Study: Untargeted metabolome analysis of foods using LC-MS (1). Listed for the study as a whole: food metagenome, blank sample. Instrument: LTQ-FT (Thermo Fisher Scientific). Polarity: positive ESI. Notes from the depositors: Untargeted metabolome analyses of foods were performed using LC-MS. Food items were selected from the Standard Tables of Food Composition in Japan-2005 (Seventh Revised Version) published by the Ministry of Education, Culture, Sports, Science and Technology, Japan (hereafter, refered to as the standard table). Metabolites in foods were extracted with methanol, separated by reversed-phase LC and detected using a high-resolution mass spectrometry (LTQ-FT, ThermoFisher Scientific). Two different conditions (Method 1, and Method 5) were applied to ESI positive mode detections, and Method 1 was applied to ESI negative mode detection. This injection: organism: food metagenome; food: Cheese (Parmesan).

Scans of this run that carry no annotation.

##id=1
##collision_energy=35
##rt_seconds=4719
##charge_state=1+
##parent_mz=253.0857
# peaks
[92.887,0.12], [151.080,0.69], [152.181,0.08], [165.084,0.12], [180.945,0.08], [198.957,0.11],
[217.165,0.29], [224.234,0.08], [235.146,1.00], [238.026,0.12]
$$$$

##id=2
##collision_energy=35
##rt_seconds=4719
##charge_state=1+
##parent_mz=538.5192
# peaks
[286.353,0.05], [355.163,0.04], [389.215,0.06], [502.565,0.08], [503.431,0.04], [507.294,0.11],
[520.508,1.00]
$$$$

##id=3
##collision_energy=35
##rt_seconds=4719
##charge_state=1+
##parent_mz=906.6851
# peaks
[355.081,0.12], [582.662,0.88], [600.580,0.14], [694.213,0.63], [697.227,0.14], [744.059,0.40],
[753.715,0.55], [807.789,0.08], [859.529,1.00], [888.515,0.15]
$$$$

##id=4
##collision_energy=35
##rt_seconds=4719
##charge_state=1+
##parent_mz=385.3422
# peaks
[156.190,0.04], [186.187,0.08], [228.122,0.05], [255.201,0.08], [322.153,0.98], [323.188,1.00],
[337.306,0.04], [368.265,0.14], [369.077,0.05]
$$$$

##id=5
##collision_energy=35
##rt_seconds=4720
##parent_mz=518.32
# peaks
[184.062,1.00], [208.155,0.09], [253.122,0.19], [369.259,0.07], [401.440,0.04], [433.513,0.09],
[457.177,0.15], [490.031,0.04], [500.414,0.93], [509.714,0.10]
$$$$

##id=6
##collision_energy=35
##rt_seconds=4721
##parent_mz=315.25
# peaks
[183.141,0.06], [279.253,0.24], [297.289,1.00]
$$$$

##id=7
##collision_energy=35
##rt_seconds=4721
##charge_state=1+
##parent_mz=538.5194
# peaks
[261.242,0.05], [322.066,0.06], [493.374,0.05], [520.460,1.00]
$$$$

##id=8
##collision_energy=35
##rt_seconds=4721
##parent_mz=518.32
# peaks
[183.991,0.90], [374.209,0.05], [432.834,0.08], [446.942,0.07], [476.467,0.05], [500.329,1.00]
$$$$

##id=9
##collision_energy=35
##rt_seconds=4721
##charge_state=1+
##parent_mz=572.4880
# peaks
[299.266,0.26], [327.285,1.00], [328.348,0.29], [355.292,0.24], [383.363,0.51], [384.433,0.21],
[411.351,0.20], [412.173,0.08], [439.377,0.78], [440.517,0.54]
$$$$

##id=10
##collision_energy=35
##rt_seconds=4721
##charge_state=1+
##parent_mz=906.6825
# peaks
[490.597,0.17], [564.715,0.19], [582.510,1.00], [589.062,0.23], [647.929,0.08], [770.789,0.12],
[804.784,0.22], [820.985,0.15], [863.586,0.57], [888.992,0.18]
$$$$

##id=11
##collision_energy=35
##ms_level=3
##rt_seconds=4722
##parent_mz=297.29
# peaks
[261.396,0.14], [279.323,1.00]
$$$$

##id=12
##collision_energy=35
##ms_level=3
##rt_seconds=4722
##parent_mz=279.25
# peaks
[138.914,0.16], [149.047,0.29], [163.221,0.19], [165.076,0.12], [169.186,0.10], [179.476,0.17],
[209.225,0.16], [233.167,0.18], [243.108,0.15], [261.423,1.00]
$$$$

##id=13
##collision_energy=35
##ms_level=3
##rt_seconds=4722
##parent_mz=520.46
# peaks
[264.375,1.00], [373.364,0.05], [422.656,0.16], [502.279,0.11]
$$$$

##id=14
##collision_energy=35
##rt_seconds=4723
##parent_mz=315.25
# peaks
[279.272,0.17], [297.177,1.00]
$$$$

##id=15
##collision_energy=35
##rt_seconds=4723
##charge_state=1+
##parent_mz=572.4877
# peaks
[299.360,0.32], [327.284,0.79], [328.189,0.37], [355.367,0.31], [384.437,0.23], [412.459,0.42],
[439.334,1.00], [440.531,0.94], [529.489,0.10], [538.353,0.10]
$$$$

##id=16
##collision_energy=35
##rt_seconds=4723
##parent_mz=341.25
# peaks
[247.270,0.05], [323.367,1.00]
$$$$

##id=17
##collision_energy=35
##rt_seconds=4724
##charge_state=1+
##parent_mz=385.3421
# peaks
[251.196,0.06], [269.270,0.06], [293.238,0.07], [297.078,0.05], [322.180,0.89], [323.187,1.00],
[339.031,0.17], [350.198,0.06], [376.825,0.10]
$$$$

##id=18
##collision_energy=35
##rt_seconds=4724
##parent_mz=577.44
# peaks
[349.418,0.11], [397.820,0.11], [405.474,0.46], [411.675,0.13], [439.402,0.18], [440.396,0.36],
[461.356,1.00], [489.397,0.19], [503.123,0.19], [559.182,0.35]
$$$$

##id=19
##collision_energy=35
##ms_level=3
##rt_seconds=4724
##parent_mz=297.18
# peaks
[261.273,0.07], [279.205,1.00]
$$$$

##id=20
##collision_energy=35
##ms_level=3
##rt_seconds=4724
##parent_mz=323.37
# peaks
[169.112,0.11], [183.163,0.24], [225.432,0.12], [245.293,0.48], [247.402,0.47], [267.246,0.15],
[277.346,0.11], [281.113,0.10], [287.289,0.15], [305.137,1.00]
$$$$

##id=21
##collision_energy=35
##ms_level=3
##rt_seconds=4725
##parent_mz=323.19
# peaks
[286.961,1.00]
$$$$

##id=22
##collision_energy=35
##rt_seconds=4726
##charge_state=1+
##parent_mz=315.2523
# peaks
[279.234,0.16], [297.255,1.00]
$$$$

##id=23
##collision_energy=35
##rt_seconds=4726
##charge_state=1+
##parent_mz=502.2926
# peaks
[361.393,1.00], [484.232,0.32]
$$$$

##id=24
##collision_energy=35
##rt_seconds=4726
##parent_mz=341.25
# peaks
[188.229,0.05], [281.247,0.04], [323.382,1.00]
$$$$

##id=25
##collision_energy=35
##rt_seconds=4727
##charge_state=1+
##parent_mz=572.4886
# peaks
[299.309,0.24], [300.210,0.15], [327.239,0.57], [355.288,0.23], [356.428,0.14], [383.368,0.34],
[384.274,0.19], [411.374,0.23], [439.457,0.66], [440.524,1.00]
$$$$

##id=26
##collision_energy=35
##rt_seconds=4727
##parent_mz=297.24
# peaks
[261.264,0.06], [279.225,1.00]
$$$$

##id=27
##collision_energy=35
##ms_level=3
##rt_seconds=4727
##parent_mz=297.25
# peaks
[279.225,1.00]
$$$$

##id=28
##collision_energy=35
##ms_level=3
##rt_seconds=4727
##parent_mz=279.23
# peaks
[125.078,0.17], [135.186,0.28], [147.084,0.28], [159.048,0.21], [177.265,0.44], [209.185,0.44],
[215.146,0.79], [243.234,1.00], [251.161,0.30], [261.392,0.97]
$$$$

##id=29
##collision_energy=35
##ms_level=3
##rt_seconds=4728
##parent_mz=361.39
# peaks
[171.004,0.16], [185.351,0.12], [189.112,0.20], [199.331,0.18], [201.333,0.16], [203.071,1.00],
[228.829,0.15], [259.451,0.29], [269.332,0.39], [271.378,0.22]
$$$$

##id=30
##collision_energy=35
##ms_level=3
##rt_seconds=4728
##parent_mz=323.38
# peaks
[133.148,0.53], [135.345,0.41], [153.025,0.38], [169.251,0.48], [197.322,0.40], [239.300,0.41],
[247.253,1.00], [277.217,0.60], [295.272,0.57], [305.364,0.68]
$$$$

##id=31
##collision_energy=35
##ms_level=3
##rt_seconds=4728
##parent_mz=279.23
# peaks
[120.922,0.08], [137.028,0.09], [147.089,0.25], [151.068,0.08], [195.054,0.08], [220.896,0.11],
[223.140,0.12], [237.371,0.09], [243.228,0.35], [261.266,1.00]
$$$$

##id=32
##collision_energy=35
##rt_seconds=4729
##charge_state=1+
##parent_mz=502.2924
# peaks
[361.357,1.00], [484.270,0.20]
$$$$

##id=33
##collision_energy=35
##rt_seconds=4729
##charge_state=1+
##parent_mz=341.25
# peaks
[247.190,0.04], [323.357,1.00]
$$$$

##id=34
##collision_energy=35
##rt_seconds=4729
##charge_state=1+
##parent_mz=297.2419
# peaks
[239.230,0.06], [261.267,0.04], [279.280,1.00]
$$$$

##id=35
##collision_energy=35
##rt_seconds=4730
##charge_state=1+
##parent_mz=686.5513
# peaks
[377.313,0.50], [383.027,0.83], [384.893,0.53], [425.357,0.70], [521.499,0.90], [538.784,0.72],
[561.153,1.00], [583.825,0.53], [629.617,0.95], [668.615,0.80]
$$$$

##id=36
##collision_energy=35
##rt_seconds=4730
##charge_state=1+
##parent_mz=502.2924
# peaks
[361.369,0.40], [362.377,1.00], [484.368,0.07], [485.390,0.18]
$$$$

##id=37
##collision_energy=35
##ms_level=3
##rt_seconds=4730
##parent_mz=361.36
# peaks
[118.910,0.13], [131.089,0.11], [159.023,0.08], [161.175,0.13], [185.105,0.08], [203.196,0.49],
[227.071,0.13], [269.259,1.00], [271.317,0.10], [287.252,0.11]
$$$$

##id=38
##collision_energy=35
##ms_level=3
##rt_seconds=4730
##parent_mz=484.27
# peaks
[189.242,0.16], [220.431,0.07], [287.285,0.39], [325.163,0.09], [330.388,0.04], [362.461,0.11],
[389.618,0.05], [441.293,1.00], [456.548,0.05], [466.164,0.07]
$$$$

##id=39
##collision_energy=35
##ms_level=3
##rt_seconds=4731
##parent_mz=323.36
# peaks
[131.167,0.34], [154.901,0.48], [183.025,0.85], [197.050,0.31], [245.356,0.84], [247.224,0.41],
[253.373,0.38], [263.401,1.00], [267.138,0.41], [305.323,0.91]
$$$$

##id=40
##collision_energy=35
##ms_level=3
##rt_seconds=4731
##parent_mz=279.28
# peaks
[109.014,0.10], [122.942,0.10], [163.164,0.16], [182.953,0.17], [203.046,0.12], [233.404,0.11],
[237.035,0.09], [243.331,0.11], [251.461,0.13], [261.298,1.00]
$$$$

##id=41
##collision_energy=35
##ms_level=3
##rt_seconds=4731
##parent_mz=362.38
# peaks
[119.980,0.33], [157.808,0.18], [171.038,0.58], [180.006,0.57], [198.218,0.52], [200.373,0.42],
[204.044,1.00], [269.714,0.85], [270.428,0.57], [298.933,0.16]
$$$$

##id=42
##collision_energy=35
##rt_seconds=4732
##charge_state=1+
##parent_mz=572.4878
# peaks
[299.242,0.11], [327.352,0.74], [355.347,0.16], [383.395,0.24], [411.444,0.35], [439.446,1.00],
[554.493,0.05]
$$$$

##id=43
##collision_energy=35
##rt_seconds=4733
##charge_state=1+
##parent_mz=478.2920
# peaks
[337.386,1.00], [460.406,0.04]
$$$$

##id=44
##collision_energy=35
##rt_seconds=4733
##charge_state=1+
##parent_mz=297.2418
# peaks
[261.290,0.05], [279.211,1.00]
$$$$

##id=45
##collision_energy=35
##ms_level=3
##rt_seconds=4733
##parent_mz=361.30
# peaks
[129.024,0.18], [131.026,0.10], [161.017,0.15], [171.142,0.30], [175.169,0.12], [185.179,0.11],
[199.143,0.12], [201.100,0.14], [203.197,0.68], [269.237,1.00]
$$$$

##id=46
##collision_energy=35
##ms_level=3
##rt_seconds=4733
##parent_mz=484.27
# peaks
[161.215,0.15], [177.463,0.14], [213.092,0.29], [269.371,0.29], [287.340,0.55], [330.447,1.00],
[371.288,0.17], [384.845,0.46], [441.310,0.74], [452.717,0.28]
$$$$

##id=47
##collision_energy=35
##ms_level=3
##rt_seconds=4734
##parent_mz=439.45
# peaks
[126.978,0.59], [154.763,1.00], [158.536,0.48], [171.102,0.92], [183.202,0.38], [239.044,0.42]
$$$$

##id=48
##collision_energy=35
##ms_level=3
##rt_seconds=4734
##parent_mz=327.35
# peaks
[98.774,0.23], [109.166,0.15], [154.833,1.00], [219.129,0.26]
$$$$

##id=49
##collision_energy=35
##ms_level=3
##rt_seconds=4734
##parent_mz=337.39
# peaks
[109.059,0.25], [119.033,0.22], [121.079,0.26], [123.034,0.16], [135.045,0.43], [149.181,0.24],
[160.964,0.58], [175.014,0.15], [245.315,1.00], [263.262,0.91]
$$$$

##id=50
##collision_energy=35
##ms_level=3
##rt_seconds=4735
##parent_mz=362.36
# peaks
[130.964,0.12], [152.007,0.11], [157.009,0.14], [171.114,0.10], [178.299,0.13], [203.211,0.20],
[204.167,0.22], [228.209,0.14], [270.292,1.00], [288.177,0.13]
$$$$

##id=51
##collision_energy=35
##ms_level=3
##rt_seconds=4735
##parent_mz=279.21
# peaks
[123.025,0.08], [147.046,0.09], [163.038,0.11], [165.013,0.15], [173.112,0.08], [221.263,0.09],
[233.299,0.17], [243.178,0.52], [251.270,0.08], [261.327,1.00]
$$$$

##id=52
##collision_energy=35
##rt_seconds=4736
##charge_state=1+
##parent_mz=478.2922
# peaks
[337.328,1.00], [460.318,0.09]
$$$$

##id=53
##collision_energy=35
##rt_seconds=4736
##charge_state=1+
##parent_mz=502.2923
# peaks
[361.342,0.21], [362.322,1.00], [485.366,0.15]
$$$$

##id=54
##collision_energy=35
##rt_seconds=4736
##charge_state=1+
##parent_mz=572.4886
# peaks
[299.181,0.21], [327.357,0.73], [355.418,0.12], [383.291,0.37], [411.456,0.30], [439.376,1.00]
$$$$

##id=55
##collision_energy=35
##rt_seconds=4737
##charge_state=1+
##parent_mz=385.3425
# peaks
[322.227,1.00], [338.964,0.05], [367.238,0.10], [375.886,0.05]
$$$$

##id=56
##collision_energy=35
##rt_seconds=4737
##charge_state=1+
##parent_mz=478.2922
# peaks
[337.322,0.25], [338.369,1.00], [461.341,0.07]
$$$$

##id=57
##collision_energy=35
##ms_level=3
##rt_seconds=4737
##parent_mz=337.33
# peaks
[119.150,0.26], [121.123,0.21], [133.026,0.22], [134.973,0.20], [147.067,0.39], [149.179,0.26],
[161.066,0.49], [163.119,0.20], [245.268,0.63], [263.337,1.00]
$$$$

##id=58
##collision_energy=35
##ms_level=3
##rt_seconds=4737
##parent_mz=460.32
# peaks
[193.231,0.09], [263.271,1.00], [306.556,0.31], [331.488,0.59], [362.379,0.54], [417.193,0.27],
[432.370,0.11], [450.695,0.41], [456.524,0.44]
$$$$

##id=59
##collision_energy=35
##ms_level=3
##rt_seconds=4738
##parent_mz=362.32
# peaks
[118.963,0.20], [129.006,0.22], [133.113,0.24], [135.521,0.26], [170.986,0.29], [176.163,0.22],
[203.080,0.31], [204.173,0.25], [242.223,0.21], [270.345,1.00]
$$$$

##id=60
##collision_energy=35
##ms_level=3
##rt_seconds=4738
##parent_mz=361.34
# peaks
[128.850,0.47], [149.131,0.21], [171.095,0.27], [203.309,0.35], [269.391,1.00]
$$$$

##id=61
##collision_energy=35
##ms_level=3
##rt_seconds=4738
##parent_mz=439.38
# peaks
[154.993,0.19], [193.182,0.40], [211.137,1.00], [223.448,0.13], [239.345,0.38], [287.287,0.30],
[295.411,0.32]
$$$$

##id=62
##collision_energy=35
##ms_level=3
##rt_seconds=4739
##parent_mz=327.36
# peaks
[94.892,0.39], [154.935,1.00]
$$$$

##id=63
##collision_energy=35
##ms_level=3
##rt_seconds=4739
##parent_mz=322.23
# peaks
[264.719,1.00]
$$$$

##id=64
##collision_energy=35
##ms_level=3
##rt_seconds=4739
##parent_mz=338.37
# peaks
[109.134,0.37], [110.235,0.25], [121.066,0.27], [148.030,0.21], [163.136,0.26], [164.039,0.24],
[175.127,0.39], [176.288,0.28], [246.462,0.58], [264.347,1.00]
$$$$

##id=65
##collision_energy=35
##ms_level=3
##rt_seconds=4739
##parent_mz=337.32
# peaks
[121.086,0.54], [122.989,0.27], [133.114,0.32], [137.209,0.26], [147.199,1.00], [149.078,0.30],
[150.951,0.38], [161.200,0.37], [245.459,0.43], [263.188,0.92]
$$$$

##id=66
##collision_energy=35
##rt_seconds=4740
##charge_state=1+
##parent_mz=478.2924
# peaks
[337.321,1.00], [460.317,0.06]
$$$$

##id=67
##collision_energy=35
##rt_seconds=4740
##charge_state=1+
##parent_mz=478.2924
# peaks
[337.325,0.65], [338.306,1.00], [460.325,0.04], [461.388,0.06]
$$$$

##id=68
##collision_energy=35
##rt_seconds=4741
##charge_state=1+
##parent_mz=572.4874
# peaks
[299.339,0.23], [327.326,0.75], [355.153,0.21], [383.419,0.36], [411.400,0.40], [439.506,1.00],
[554.653,0.10]
$$$$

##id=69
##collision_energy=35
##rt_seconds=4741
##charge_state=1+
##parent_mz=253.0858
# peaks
[123.097,0.08], [128.985,0.09], [151.048,1.00], [179.015,0.11], [195.170,0.12], [207.159,0.13],
[225.054,0.62], [234.977,0.74], [237.995,0.22], [239.113,0.15]
$$$$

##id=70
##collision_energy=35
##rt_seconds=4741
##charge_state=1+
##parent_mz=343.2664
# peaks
[325.352,1.00]
$$$$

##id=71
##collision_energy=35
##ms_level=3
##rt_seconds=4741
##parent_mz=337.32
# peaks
[109.039,0.24], [121.092,0.20], [122.935,0.26], [133.009,0.25], [135.153,0.20], [161.022,0.55],
[163.071,0.34], [175.127,0.41], [245.270,0.37], [263.238,1.00]
$$$$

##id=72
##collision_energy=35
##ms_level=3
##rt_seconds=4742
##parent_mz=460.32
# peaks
[149.291,0.06], [245.214,0.67], [252.465,0.06], [263.180,1.00], [306.340,0.43], [333.248,0.26],
[362.493,0.22], [417.192,0.47], [424.328,0.09]
$$$$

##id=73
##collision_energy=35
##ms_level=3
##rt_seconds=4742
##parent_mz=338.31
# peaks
[108.966,0.22], [119.075,0.22], [121.061,0.25], [123.094,0.20], [133.020,0.33], [162.178,0.49],
[180.202,0.33], [190.167,0.21], [246.349,1.00], [264.332,0.67]
$$$$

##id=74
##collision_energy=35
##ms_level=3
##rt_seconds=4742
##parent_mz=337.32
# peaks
[105.178,0.29], [109.100,0.82], [120.946,0.34], [123.085,0.94], [135.205,0.28], [137.023,0.80],
[147.187,0.26], [170.671,0.84], [245.338,1.00], [263.254,0.93]
$$$$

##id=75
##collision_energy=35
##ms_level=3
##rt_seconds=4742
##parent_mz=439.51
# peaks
[155.017,0.59], [165.145,0.84], [183.129,1.00]
$$$$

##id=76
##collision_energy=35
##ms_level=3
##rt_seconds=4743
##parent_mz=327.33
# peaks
[99.040,1.00], [155.053,0.76], [269.127,0.44]
$$$$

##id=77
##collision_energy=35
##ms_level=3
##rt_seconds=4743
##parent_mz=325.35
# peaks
[120.898,0.07], [122.882,0.11], [197.274,0.08], [213.369,0.09], [219.145,0.07], [225.090,0.11],
[247.344,0.48], [255.326,0.12], [289.352,0.07], [307.193,1.00]
$$$$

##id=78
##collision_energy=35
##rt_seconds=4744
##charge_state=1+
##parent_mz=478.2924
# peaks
[337.311,0.66], [338.308,1.00], [461.332,0.07]
$$$$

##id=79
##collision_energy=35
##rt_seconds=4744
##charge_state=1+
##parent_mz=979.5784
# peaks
[478.291,1.00], [500.123,0.54], [502.035,0.81], [586.747,0.37], [623.323,0.07], [785.437,0.30],
[866.849,0.11], [926.574,0.25], [952.383,0.45]
$$$$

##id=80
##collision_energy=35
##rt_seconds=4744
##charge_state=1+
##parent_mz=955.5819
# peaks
[337.198,0.58], [455.738,0.04], [478.202,1.00], [514.521,0.09], [685.097,0.16], [754.523,0.15],
[908.575,0.27]
$$$$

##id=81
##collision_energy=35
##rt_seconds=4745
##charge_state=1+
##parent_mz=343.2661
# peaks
[325.368,1.00]
$$$$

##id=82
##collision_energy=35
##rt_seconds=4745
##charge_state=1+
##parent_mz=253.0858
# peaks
[129.086,0.16], [151.053,1.00], [151.901,0.05], [154.811,0.06], [197.151,0.52], [207.205,0.49],
[211.156,0.15], [217.261,0.25], [234.223,0.26], [235.038,0.38]
$$$$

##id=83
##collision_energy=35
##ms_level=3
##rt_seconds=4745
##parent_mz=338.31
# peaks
[109.728,0.27], [123.016,0.21], [148.092,0.38], [150.006,0.24], [176.205,0.58], [193.060,0.31],
[220.069,0.21], [245.476,0.33], [246.345,0.42], [264.283,1.00]
$$$$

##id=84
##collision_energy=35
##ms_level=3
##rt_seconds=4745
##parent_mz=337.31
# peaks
[109.041,0.25], [121.223,0.23], [136.997,0.39], [147.096,0.32], [161.006,1.00], [163.150,0.55],
[175.156,0.38], [189.154,0.26], [245.264,0.71], [263.229,0.63]
$$$$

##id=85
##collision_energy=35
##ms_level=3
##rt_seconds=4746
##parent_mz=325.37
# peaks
[109.019,0.09], [122.743,0.14], [173.015,0.08], [183.242,0.04], [188.950,0.05], [210.991,0.05],
[225.394,0.04], [247.201,0.27], [265.325,0.04], [307.316,1.00]
$$$$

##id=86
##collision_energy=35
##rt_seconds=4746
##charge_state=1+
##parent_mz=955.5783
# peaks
[293.848,0.14], [343.375,0.19], [450.494,0.06], [478.206,1.00], [733.585,0.12], [793.510,0.16],
[852.359,0.13], [899.789,0.13], [944.220,0.48]
$$$$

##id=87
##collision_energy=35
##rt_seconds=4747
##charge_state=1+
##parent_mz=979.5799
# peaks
[477.985,0.26], [502.334,0.74], [522.491,0.29], [539.356,0.27], [935.030,1.00], [946.000,0.35],
[960.430,0.21]
$$$$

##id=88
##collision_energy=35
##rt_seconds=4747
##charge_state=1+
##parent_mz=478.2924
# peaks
[337.269,1.00], [338.390,0.95], [462.369,0.30], [463.379,0.10]
$$$$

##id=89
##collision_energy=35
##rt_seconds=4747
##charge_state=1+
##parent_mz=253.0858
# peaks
[128.923,0.12], [135.051,0.09], [150.986,1.00], [206.994,0.26], [211.153,0.13], [217.119,0.10],
[223.978,0.14], [225.205,0.22], [235.147,0.77], [238.100,0.27]
$$$$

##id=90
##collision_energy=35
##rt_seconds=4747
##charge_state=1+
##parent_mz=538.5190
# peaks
[397.730,0.07], [474.887,0.05], [520.384,1.00]
$$$$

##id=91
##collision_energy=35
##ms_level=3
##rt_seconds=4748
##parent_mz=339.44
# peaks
[108.157,0.40], [122.902,0.42], [134.107,0.41], [146.883,0.55], [149.140,0.82], [195.976,0.37],
[204.244,0.44], [231.067,0.49], [264.356,0.53], [265.291,1.00]
$$$$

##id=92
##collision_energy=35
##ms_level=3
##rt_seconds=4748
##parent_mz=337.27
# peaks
[82.516,0.42], [108.913,1.00], [114.861,0.32], [122.933,0.83], [126.795,0.33], [131.083,0.31],
[178.951,0.28], [189.234,0.45], [204.970,0.25], [263.460,0.66]
$$$$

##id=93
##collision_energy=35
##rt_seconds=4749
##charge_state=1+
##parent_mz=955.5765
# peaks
[337.316,0.78], [478.306,1.00], [507.824,0.07], [512.352,0.07], [562.485,0.11], [771.774,0.12],
[774.018,0.28], [798.543,0.11], [912.552,0.16], [918.693,0.14]
$$$$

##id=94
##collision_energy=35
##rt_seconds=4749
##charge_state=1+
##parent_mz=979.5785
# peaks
[361.373,0.41], [478.242,1.00], [502.113,0.97]
$$$$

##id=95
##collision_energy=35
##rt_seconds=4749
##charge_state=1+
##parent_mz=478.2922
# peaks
[337.286,0.24], [338.320,0.41], [339.411,1.00], [462.293,0.12]
$$$$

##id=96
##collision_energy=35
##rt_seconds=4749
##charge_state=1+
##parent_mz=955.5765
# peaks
[337.793,1.00], [451.281,0.11], [478.083,0.59], [595.735,0.17], [766.444,0.44], [872.796,0.33],
[926.941,0.19]
$$$$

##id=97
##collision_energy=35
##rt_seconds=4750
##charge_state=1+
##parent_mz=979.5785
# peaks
[307.355,0.29], [361.927,0.31], [478.342,0.29], [502.183,0.71], [503.592,0.24], [550.313,0.50],
[776.340,0.19], [899.392,1.00], [944.721,0.19], [971.140,0.37]
$$$$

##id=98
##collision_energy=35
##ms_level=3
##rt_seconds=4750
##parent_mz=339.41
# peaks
[106.992,0.21], [141.980,0.34], [147.151,0.39], [148.154,0.28], [149.164,0.23], [149.953,0.27],
[163.070,0.27], [164.174,0.31], [263.344,0.49], [265.341,1.00]
$$$$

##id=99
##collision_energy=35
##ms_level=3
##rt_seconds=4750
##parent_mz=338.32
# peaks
[108.239,0.54], [134.247,0.66], [135.107,0.65], [149.141,0.45], [160.294,0.33], [163.157,0.47],
[166.273,1.00], [203.233,0.56], [222.294,0.37], [264.268,0.49]
$$$$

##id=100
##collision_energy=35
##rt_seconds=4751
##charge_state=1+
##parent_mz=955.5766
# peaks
[324.240,0.11], [338.365,0.28], [426.257,0.09], [460.510,0.20], [478.277,1.00], [479.360,0.47],
[596.638,0.20], [769.194,0.09], [883.399,0.12], [894.968,0.09]
$$$$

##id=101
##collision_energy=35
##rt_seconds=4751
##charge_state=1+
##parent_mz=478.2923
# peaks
[337.333,0.36], [338.281,0.33], [339.352,1.00], [462.303,0.07]
$$$$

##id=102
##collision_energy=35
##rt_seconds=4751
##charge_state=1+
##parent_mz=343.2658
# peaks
[325.354,1.00]
$$$$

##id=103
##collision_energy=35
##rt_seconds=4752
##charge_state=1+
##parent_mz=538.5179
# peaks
[369.020,0.04], [392.286,0.07], [476.888,0.07], [520.461,1.00]
$$$$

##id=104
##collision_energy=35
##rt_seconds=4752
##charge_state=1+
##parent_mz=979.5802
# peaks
[338.372,0.65], [345.909,0.20], [413.832,0.22], [478.381,0.33], [502.089,1.00], [503.267,0.98],
[723.745,0.56], [857.474,0.36], [926.293,0.70], [961.452,0.33]
$$$$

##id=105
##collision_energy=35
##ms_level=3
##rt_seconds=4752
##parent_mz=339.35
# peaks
[107.046,0.64], [108.844,0.56], [111.058,0.51], [133.896,0.67], [137.189,0.48], [177.071,0.34],
[191.849,0.84], [246.391,1.00]
$$$$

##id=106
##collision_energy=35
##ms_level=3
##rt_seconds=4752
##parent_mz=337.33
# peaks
[97.290,0.35], [119.132,0.30], [133.239,0.49], [137.153,0.98], [165.203,0.32], [175.116,1.00],
[179.295,0.75], [244.995,0.55], [263.107,0.28], [279.229,0.96]
$$$$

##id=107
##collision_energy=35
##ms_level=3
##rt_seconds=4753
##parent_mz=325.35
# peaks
[165.147,0.25], [166.795,0.17], [171.387,0.14], [211.011,0.43], [225.208,0.15], [247.142,0.36],
[265.175,0.20], [296.508,0.24], [305.545,0.43], [307.371,1.00]
$$$$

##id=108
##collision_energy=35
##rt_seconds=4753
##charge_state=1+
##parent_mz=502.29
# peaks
[361.372,1.00], [484.211,0.08]
$$$$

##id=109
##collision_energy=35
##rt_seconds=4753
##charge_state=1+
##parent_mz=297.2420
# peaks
[261.287,0.06], [279.199,1.00]
$$$$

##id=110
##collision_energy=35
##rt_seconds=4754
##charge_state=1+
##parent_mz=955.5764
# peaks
[337.095,0.58], [726.216,0.19], [760.808,0.83], [780.456,0.26], [910.624,1.00]
$$$$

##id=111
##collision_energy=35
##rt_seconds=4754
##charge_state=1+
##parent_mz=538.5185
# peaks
[339.971,0.07], [343.784,0.07], [443.150,0.08], [495.158,0.16], [502.690,0.04], [520.500,1.00],
[521.253,0.04], [522.597,0.07]
$$$$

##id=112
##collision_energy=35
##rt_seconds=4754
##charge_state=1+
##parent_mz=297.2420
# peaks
[262.296,0.05], [280.215,1.00]
$$$$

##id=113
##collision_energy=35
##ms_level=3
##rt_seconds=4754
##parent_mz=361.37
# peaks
[119.031,0.18], [131.061,0.14], [132.991,0.13], [171.159,0.26], [199.080,0.15], [203.275,0.71],
[213.186,0.13], [227.164,0.13], [269.205,1.00], [287.260,0.20]
$$$$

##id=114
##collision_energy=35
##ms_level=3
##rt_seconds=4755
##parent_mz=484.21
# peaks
[175.232,0.37], [301.394,0.27], [325.745,0.58], [342.797,0.16], [367.306,0.19], [441.486,1.00]
$$$$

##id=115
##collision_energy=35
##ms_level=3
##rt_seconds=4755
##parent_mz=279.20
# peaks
[147.168,0.06], [163.141,0.11], [165.022,0.19], [173.052,0.05], [181.133,0.06], [233.312,0.07],
[243.288,0.34], [251.301,0.05], [261.290,1.00]
$$$$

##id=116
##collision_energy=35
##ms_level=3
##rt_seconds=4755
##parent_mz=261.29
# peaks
[98.841,0.10], [116.936,0.04], [147.257,0.13], [160.828,0.14], [163.166,0.10], [187.059,0.06],
[189.168,0.05], [203.316,0.06], [243.240,1.00]
$$$$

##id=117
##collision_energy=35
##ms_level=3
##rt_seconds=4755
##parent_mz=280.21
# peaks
[148.130,0.07], [164.131,0.06], [165.131,0.14], [166.052,0.18], [174.108,0.05], [182.122,0.05],
[188.223,0.05], [234.397,0.07], [244.264,0.33], [262.339,1.00]
$$$$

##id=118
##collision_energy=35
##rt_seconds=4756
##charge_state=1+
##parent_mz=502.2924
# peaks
[361.375,1.00], [484.263,0.08]
$$$$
